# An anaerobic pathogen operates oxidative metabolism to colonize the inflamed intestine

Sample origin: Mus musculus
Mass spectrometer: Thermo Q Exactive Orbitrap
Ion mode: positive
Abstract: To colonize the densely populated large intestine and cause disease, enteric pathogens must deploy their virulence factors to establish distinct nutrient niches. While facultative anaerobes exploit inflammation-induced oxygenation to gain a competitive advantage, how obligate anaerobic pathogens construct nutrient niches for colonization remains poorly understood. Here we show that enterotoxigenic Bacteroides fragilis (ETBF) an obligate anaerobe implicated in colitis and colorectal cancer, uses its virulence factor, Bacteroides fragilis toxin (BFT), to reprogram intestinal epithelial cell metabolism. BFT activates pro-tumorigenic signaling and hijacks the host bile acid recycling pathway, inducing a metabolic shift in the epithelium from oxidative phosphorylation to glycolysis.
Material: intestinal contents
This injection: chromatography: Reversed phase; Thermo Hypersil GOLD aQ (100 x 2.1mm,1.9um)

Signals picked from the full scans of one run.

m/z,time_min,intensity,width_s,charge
118.086,12.18,2.5e6,1,-
85.085,12.18,8.7e5,4,-
118.086,12.22,2.2e6,3,-
74.096,12.25,1.1e6,4,-
559.816,12.31,3.0e6,2,2
804.474,12.32,1.5e6,2,1
804.274,12.32,1.4e6,3,1
804.675,12.32,1.1e6,2,-
810.276,12.33,1.1e6,3,-
118.086,12.33,2.2e6,4,-
809.875,12.33,1.1e6,3,1
810.076,12.34,1.3e6,3,1
83.061,12.34,1.2e6,5,-
532.294,12.35,2.3e6,3,1
549.321,12.35,1.1e6,3,1
811.977,12.35,8.5e5,2,2
363.195,12.37,1.2e6,3,1
118.086,12.40,2.1e6,2,-
74.096,12.41,1.5e6,10,-
804.715,12.43,8.8e6,2,3
74.096,12.43,2.0e6,3,-
604.038,12.43,1.2e6,2,2
603.788,12.43,9.0e5,2,2
814.157,12.43,1.3e6,2,2
814.407,12.44,1.2e6,2,1
866.949,12.44,9.3e5,2,2
867.200,12.44,8.8e5,2,1
118.086,12.46,2.3e6,3,-
696.056,12.46,9.3e5,2,3
514.284,12.46,1.3e6,4,-
83.061,12.46,1.2e6,4,-
118.086,12.47,2.2e6,2,-
531.310,12.48,3.7e6,4,1
74.096,12.49,1.3e6,1,-
643.864,12.50,1.3e6,2,2
74.096,12.51,1.6e6,4,-
118.086,12.53,2.2e6,2,-
489.307,12.54,1.5e6,3,1
644.395,12.57,3.3e6,3,3
966.088,12.57,5.3e6,3,2
977.079,12.57,9.9e5,3,2
118.086,12.57,2.2e6,3,-
74.096,12.59,1.2e6,7,-
118.086,12.63,2.2e6,4,-
547.305,12.64,1.2e6,3,1
810.158,12.66,2.9e6,2,2
810.409,12.66,2.8e6,2,1
531.310,12.66,1.9e6,2,1
809.908,12.66,1.7e6,2,1
118.086,12.69,2.1e6,2,-
344.280,12.69,1.5e6,3,1
118.086,12.71,2.3e6,2,-
84.081,12.75,9.3e6,1,-
74.096,12.78,2.7e6,2,-
529.313,12.79,9.7e5,2,3
872.413,12.80,2.1e6,2,2
118.086,12.81,2.4e6,6,-
83.061,12.82,1.6e6,6,-
74.096,12.82,1.5e6,2,-
293.042,12.82,1.1e6,2,1
671.359,12.83,1.9e6,2,2
537.490,12.83,1.3e6,3,-
894.810,12.83,1.3e6,2,3
672.111,12.83,1.2e6,3,-
671.610,12.83,3.1e6,2,1
537.289,12.83,9.4e5,3,1
537.690,12.83,9.2e5,3,-
344.280,12.85,1.5e6,2,1
74.096,12.85,1.6e6,6,-
452.312,12.86,4.9e6,2,1
118.086,12.86,2.4e6,2,-
597.288,12.87,3.3e6,3,1
84.081,12.90,9.4e6,1,-
84.081,12.92,9.2e6,2,-
118.086,12.93,2.3e6,2,-
118.086,12.95,2.4e6,1,-
216.196,12.96,1.8e6,3,1
74.096,12.97,1.3e6,1,-
118.086,13.00,2.5e6,3,-
959.521,13.00,1.6e6,3,1
563.336,13.03,1.8e6,3,1
546.310,13.03,2.0e6,2,1
118.086,13.04,2.3e6,2,-
746.072,13.04,1.1e6,2,3
531.310,13.07,4.3e6,3,1
74.096,13.08,3.2e6,4,-
211.133,13.09,3.9e6,2,-
74.096,13.10,3.3e6,4,1
118.086,13.10,2.4e6,6,-
774.403,13.10,9.9e5,3,3
211.133,13.14,8.3e6,3,1
516.299,13.16,4.5e6,2,1
498.288,13.16,4.1e6,2,1
480.278,13.16,2.8e6,2,1
538.281,13.16,1.7e6,3,1
563.149,13.17,1.2e6,3,1
118.086,13.17,2.6e6,4,-
74.096,13.17,1.7e6,2,-
83.061,13.18,1.8e6,13,-
517.331,13.18,2.8e6,2,1
